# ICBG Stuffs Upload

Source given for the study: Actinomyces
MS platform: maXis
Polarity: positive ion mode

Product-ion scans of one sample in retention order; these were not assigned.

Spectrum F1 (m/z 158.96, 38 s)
high	88.96,98.96,106.96,115.97,124.97,133.98,134.49,134.98,135.74,142.98
mid	90.95,116.46,116.93,116.98,119.52,120.95,126.98,134.94

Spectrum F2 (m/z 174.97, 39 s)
high	115.97,117.43,120.95,124.98,133.98,138.95,142.99,145.95,156.96,157.96,158.97,174.97,175.01
mid	46.34,85.05,134.96,139.95,156.98

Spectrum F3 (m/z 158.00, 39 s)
high	69.86,97.96,98.95,106.96,107.96,116.93,116.96,120.94,121.94,124.97,133.98,134.48,134.94,134.97,136.50,142.99,148.95,152.95

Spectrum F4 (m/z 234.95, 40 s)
high	90.17,154.86,165.93,166.94,168.92,173.93,178.92,180.92,180.96,181.92,182.94,197.12,198.93,208.19,216.93,217.94,218.94,234.94

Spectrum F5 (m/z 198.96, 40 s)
high	45.80,77.53,81.86,116.94,120.95,122.94,138.95,140.96,142.96,156.96,156.99,158.97,170.96,174.97,176.98
mid	136.94,164.46,166.96

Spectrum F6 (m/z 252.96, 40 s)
high	198.92,216.94,234.95
mid	86.43,99.98,120.96,125.69,128.95,155.98,169.92,180.92,183.91,190.42,194.91,200.92,216.94,217.28,252.95

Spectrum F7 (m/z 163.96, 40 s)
high	97.96,106.96,115.97,116.93,124.98,126.97,128.44,133.98,134.94,134.96,136.94,142.98,143.49,143.99,149.93,153.96,154.95,156.95

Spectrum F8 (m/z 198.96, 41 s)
high	51.83,128.95,138.95,156.84,156.96,157.00,158.97,168.48,174.39,174.97,175.97,180.94,192.99,194.94
mid	97.99,122.95,150.96,176.98

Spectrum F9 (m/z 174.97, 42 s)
high	78.08,104.94,107.47,116.99,133.98,134.95,138.95,140.96,150.96,156.96,174.97
mid	71.44,116.93,118.93,125.02,151.95,152.96,157.96

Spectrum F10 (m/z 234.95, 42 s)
high	156.93,175.45,180.93,190.42,198.93,216.94,217.94,234.95,234.98
mid	96.75,112.92,180.91,185.93,194.96,200.67,200.93,212.94,218.94

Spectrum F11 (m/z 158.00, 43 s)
high	88.96,97.96,98.96,106.97,116.97,117.97,124.97,125.97,132.90,133.98,134.48,134.94,135.94,135.98,142.98,143.00,143.98,152.95

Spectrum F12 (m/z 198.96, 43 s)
high	47.49,70.83,118.83,122.95,134.51,134.94,134.97,138.95,140.95,142.96,152.96,154.96,156.96,157.96,158.97,174.97,175.97,176.98

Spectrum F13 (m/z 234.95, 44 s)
high	76.30,88.95,116.01,120.95,124.35,155.94,157.93,168.93,180.92,184.98,186.95,193.95,198.93,208.92,210.93,212.92,216.94,234.95

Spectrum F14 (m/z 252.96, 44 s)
high	138.97,198.93,216.94,234.95
mid	106.38,120.62,127.94,175.93,180.92,199.93,203.94,205.91,208.92,218.95,235.94,249.35,250.98,252.95

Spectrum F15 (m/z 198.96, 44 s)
high	62.64,97.67,106.99,114.45,122.95,127.25,138.95,140.95,140.97,152.95,156.96,158.97,160.90,169.07,174.97,175.98,176.98,193.00

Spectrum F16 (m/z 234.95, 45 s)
high	93.96,116.93,120.95,132.90,133.91,143.00,145.64,170.92,180.43,183.92,186.93,187.42,198.93,200.95,210.95,216.94,234.95
mid	182.91

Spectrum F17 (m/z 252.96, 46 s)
high	198.93,216.94,234.95,235.95
mid	118.58,140.01,165.92,176.90,180.92,186.40,190.41,196.51,202.89,210.93,217.93,218.93,236.90,240.91

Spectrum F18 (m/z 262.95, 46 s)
high	98.73,115.15,127.49,128.28,146.12,162.92,196.93,200.96,217.94,218.96,225.91,226.93,234.95,237.88,239.93,240.43,241.44,244.93

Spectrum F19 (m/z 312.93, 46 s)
high	87.73,120.60,137.97,215.90,238.89,240.92,253.31,258.89,259.07,273.90,276.91,279.92,291.90,294.92,296.91,300.91,311.40,312.93

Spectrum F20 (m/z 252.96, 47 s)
high	180.92,198.93,234.95,252.95
mid	112.84,128.45,134.42,167.91,176.93,182.91,191.94,200.95,216.94,216.99,218.95,235.95,239.95,252.91

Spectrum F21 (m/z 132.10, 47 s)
high	106.97,115.97,117.93,118.93,124.98,129.34

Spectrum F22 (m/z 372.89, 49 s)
high	200.39,218.89,222.87,226.88,230.36,238.99,240.84,242.54,251.92,260.93,279.90,311.87,338.86,348.89,354.36,354.89,356.88,372.89

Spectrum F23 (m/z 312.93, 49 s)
high	49.72,50.45,70.48,158.93,177.40,221.94,228.89,241.89,246.89,258.89,259.90,262.90,269.11,269.92,276.91,278.91,294.92,298.57

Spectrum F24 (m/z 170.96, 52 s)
high	60.53,95.11,97.96,115.97,116.93,119.08,133.98,134.94,135.94,139.85,142.98,170.96
mid	75.36,82.71,152.95,153.90

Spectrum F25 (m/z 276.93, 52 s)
high	104.96,134.94,134.96,143.99,152.94,167.92,180.94,181.41,182.93,194.91,213.92,216.94,218.94,234.95,235.97,251.92,252.96,269.91

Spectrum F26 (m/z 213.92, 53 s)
high	76.60,97.96,98.46,106.97,115.97,116.93,124.97,125.98,126.98,128.94,133.98,134.98,136.49,142.99,143.99,146.92,164.46,174.97

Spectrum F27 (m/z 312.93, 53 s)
high	67.97,95.08,128.89,134.94,180.46,182.93,190.90,215.89,232.93,242.92,258.90,261.90,269.93,276.90,283.92,294.91,300.90,312.93

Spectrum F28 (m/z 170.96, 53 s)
high	50.23,62.53,97.96,116.47,116.93,124.97,133.98,134.94,144.98,152.96
mid	110.98,125.47,130.00,131.09,135.94,147.96,159.22,170.97

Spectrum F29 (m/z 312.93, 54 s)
high	232.82,243.88,258.90,276.91,294.92,312.93
mid	118.80,123.08,164.12,188.40,263.91,267.91,269.91,279.92,283.45,286.91,289.94,296.84

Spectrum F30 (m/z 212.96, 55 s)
high	88.95,97.96,107.46,115.97,121.94,124.97,125.98,133.98,155.95,172.97,207.45
mid	116.98,134.98,142.98,145.96,163.97,173.96,174.97

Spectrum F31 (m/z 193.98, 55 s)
high	81.43,107.09,116.93,118.94,133.98,134.94,146.96,150.63,154.96,160.94,166.10,172.01,174.93,176.97,178.94
mid	139.68,140.67,168.26

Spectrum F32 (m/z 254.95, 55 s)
high	198.93,216.94,234.95,236.95
mid	56.27,57.62,70.78,106.69,114.74,140.92,155.92,180.92,183.91,199.93,221.93,234.98,237.01,239.95

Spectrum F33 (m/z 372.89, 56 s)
high	156.01,160.98,180.95,243.64,254.89,272.89,282.84,286.85,290.89,318.12,318.86,320.87,331.86,336.87,348.87,354.87,355.89,372.90

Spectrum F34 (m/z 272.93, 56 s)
high	130.98,160.92,174.10,183.67,185.80,197.90,198.93,213.92,215.90,216.95,222.93,228.90,242.41,242.89,244.95,260.92,269.92,270.93

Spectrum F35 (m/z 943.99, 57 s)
high	507.50,729.96,761.62,943.95,943.99
low	856.86

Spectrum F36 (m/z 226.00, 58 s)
high	76.91,83.67,98.93,106.96,120.95,138.44,139.40,139.95,144.90,153.94,155.92,166.96,174.98,178.96,182.90,182.94,184.97,193.95

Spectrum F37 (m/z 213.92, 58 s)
high	116.47,124.97,133.98,134.94,142.98
mid	88.95,115.97,116.93,118.92,121.80,127.97,136.95,143.98,145.95,147.91,154.95,154.98,156.97

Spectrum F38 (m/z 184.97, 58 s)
high	61.60,97.96,106.96,107.46,115.97,118.95,120.95,123.63,124.97,125.47,133.98,134.98,142.98,155.95
mid	88.95,126.97,134.94,154.99

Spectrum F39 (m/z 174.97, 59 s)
high	95.55,106.96,115.97,116.07,117.97,120.95,122.74,124.98,130.12,133.98,134.47,134.94,136.95,138.95,156.96,173.03,174.97
mid	120.94

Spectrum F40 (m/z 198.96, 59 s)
high	106.99,120.96,122.95,134.95,138.95,140.96,156.96,174.98,176.98
mid	66.89,75.49,94.69,95.26,125.93,138.98,140.98,158.97,159.00

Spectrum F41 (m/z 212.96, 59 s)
high	89.95,98.95,104.97,106.97,107.96,117.93,118.96,124.97,125.47,133.98,134.94,138.96,142.98,145.95,156.97,163.96,174.47,174.98

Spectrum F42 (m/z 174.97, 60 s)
high	56.91,138.95,152.96,156.96,156.98,174.97
mid	73.28,90.95,91.05,116.93,120.96,126.97,133.98,134.95,148.96,157.97,158.97,168.97

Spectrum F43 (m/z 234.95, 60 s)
high	51.24,90.10,128.08,132.91,138.96,139.06,140.96,150.97,156.98,167.92,169.90,183.91,188.93,195.92,198.93,216.94,216.96,234.95

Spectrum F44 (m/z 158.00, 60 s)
high	86.53,88.95,97.96,106.96,115.98,117.04,118.24,121.94,124.97,125.97,133.98,134.94,134.97,136.48,142.98,143.98,145.95,152.95

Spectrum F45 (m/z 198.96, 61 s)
high	74.02,79.72,97.99,120.95,122.94,134.94,135.45,138.96,138.97,140.96,152.95,155.04,156.96,158.97,158.99,174.97,175.97,176.97

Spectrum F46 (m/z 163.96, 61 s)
high	91.47,100.01,106.96,115.97,124.97,125.10,125.37,133.98,138.95,142.98,143.48,145.96,147.08,152.95
mid	118.92,122.96,134.95,148.94

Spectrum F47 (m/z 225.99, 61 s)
high	55.35,62.90,104.96,128.95,131.12,134.94,136.94,137.91,138.96,138.98,149.94,150.96,156.97,166.97,181.99,192.95,196.91,202.02

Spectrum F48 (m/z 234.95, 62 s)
high	80.48,107.16,126.74,152.84,162.96,179.96,183.91,186.93,192.73,198.93,200.93,205.26,208.95,216.94,217.94,218.94,222.95,232.94

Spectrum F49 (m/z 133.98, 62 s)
high	88.95,98.96,121.38,124.97
mid	106.96

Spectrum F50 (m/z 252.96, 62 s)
high	198.93,216.94,218.94,234.95,235.94
mid	83.93,127.94,129.05,162.81,177.41,180.47,180.92,199.93,208.00,217.94,221.92,252.96,253.00

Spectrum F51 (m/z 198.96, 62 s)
high	93.86,106.33,122.95,125.95,138.95,140.96,143.82,148.67,150.95,156.96,158.97,174.97,176.98
mid	120.95,130.67,138.67,153.91,163.96

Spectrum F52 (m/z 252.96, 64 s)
high	73.00,165.90,198.93,216.94,234.95,252.96
mid	112.93,133.92,134.94,143.95,178.37,199.92,205.71,205.91,212.91,218.93,235.94,236.93

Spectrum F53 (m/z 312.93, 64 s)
high	227.88,258.90,263.90,276.91,286.90,291.89,294.92
mid	140.85,191.92,215.89,236.92,240.88,260.91,277.90,278.90,278.92,296.91,312.92

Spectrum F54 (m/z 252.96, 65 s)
high	198.93,216.94,217.94,234.95
mid	60.37,78.43,110.98,125.13,149.58,151.12,180.92,183.94,208.93,208.96,218.94,231.43,236.94,252.96

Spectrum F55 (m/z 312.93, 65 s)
high	161.90,227.88,236.90,258.90,260.91,276.91,277.91,294.81,294.92,294.95,312.93
mid	231.44,246.86,263.91,272.89,274.87,274.89,300.90

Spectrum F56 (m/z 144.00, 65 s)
high	88.95,97.97,106.96,115.97,116.93,116.96,124.97,125.48,133.98,134.48,134.98,138.95
mid	110.98

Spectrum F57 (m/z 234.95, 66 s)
high	51.16,56.08,132.94,134.94,142.99,146.91,152.95,160.91,180.92,188.94,190.30,198.93,216.94,217.93,218.93,232.96,234.95,234.95

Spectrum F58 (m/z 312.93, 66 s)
high	106.34,112.90,158.94,221.94,224.89,225.89,241.43,251.91,258.90,272.89,274.92,276.90,277.91,281.90,288.88,294.92,299.90,312.93

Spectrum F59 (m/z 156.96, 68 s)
high	67.16,85.67,88.95,95.01,97.96,109.91,112.93,115.97,116.93,120.94,124.97,133.98,134.00,134.94,138.96,142.99,154.98,156.96

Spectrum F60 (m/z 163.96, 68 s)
high	56.68,70.65,97.96,106.96,115.73,115.97,119.94,124.97,125.98,133.98,134.48,134.98,144.98,152.95,155.63,163.97
mid	116.93,140.91

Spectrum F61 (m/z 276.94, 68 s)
high	132.90,134.94,152.95,177.71,188.97,200.92,208.93,212.92,213.93,216.95,217.95,219.93,221.85,230.93,234.94,234.96,239.93,251.92

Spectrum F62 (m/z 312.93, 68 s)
high	47.99,65.51,110.11,185.97,194.96,254.87,255.31,255.89,258.90,269.92,274.89,276.90,279.91,287.91,290.90,294.92,296.92,312.93

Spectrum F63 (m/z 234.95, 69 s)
high	97.96,116.93,120.95,138.96,146.91,168.91,168.93,176.94,180.92,189.94,191.95,198.93,200.92,200.94,210.92,216.94,234.95,235.02

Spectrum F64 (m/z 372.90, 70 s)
high	56.69,248.39,266.45,314.33,336.87,336.89,354.88,355.88
mid	232.85,263.26,292.35,302.87,314.85,319.86,320.86,334.86,348.86,356.91

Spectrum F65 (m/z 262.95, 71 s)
high	182.94,198.93,216.94,231.43,234.95,235.96,236.95,239.93
mid	63.20,120.99,124.97,155.97,166.38,174.98,193.96,198.89,199.94,217.94

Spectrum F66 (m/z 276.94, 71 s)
high	45.63,65.13,116.93,134.99,139.05,152.95,155.97,162.43,164.93,195.92,198.96,199.93,203.95,213.92,216.94,217.95,234.95,248.94

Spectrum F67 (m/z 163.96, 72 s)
high	102.63,115.97,116.93,117.93,120.94,130.00,133.98,134.48,134.94,142.98,156.50,156.97
mid	97.96,117.12,125.24

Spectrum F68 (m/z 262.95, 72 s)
high	88.02,100.95,118.92,145.15,156.95,178.93,180.92,185.04,198.93,200.93,212.92,216.94,221.93,226.93,234.96,237.96,239.92,242.91

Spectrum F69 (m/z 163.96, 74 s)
high	76.40,106.96,115.75,115.97,116.93,117.93,119.96,124.97,133.98,134.94,134.97,142.99,152.95,156.98

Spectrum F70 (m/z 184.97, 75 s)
high	72.63,97.96,100.93,100.96,104.96,106.62,115.97,116.94,124.98,125.47,133.98,134.48,134.94,143.99,162.95,172.97,175.96,177.90

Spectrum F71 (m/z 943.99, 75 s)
high	274.93,713.67,748.73,749.66,789.61,943.99
mid	68.35,618.71

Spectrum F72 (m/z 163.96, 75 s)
high	58.11,72.18,80.67,88.95,104.02,106.96,117.93,124.97,127.94,128.94,133.98,134.98,154.96,155.96,163.90
mid	52.90,145.95,156.96

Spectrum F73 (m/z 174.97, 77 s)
high	120.95,138.95,152.95,156.96,174.97
mid	73.36,108.96,120.95,122.95,125.00,127.01,134.94,140.95,154.96,157.96,158.97,166.95,168.95

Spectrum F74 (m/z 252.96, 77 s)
high	198.93,216.94,218.93,234.95,235.95,236.94
mid	57.04,76.28,120.97,136.00,158.93,171.49,186.46,200.92,204.93,212.92,217.94,237.95
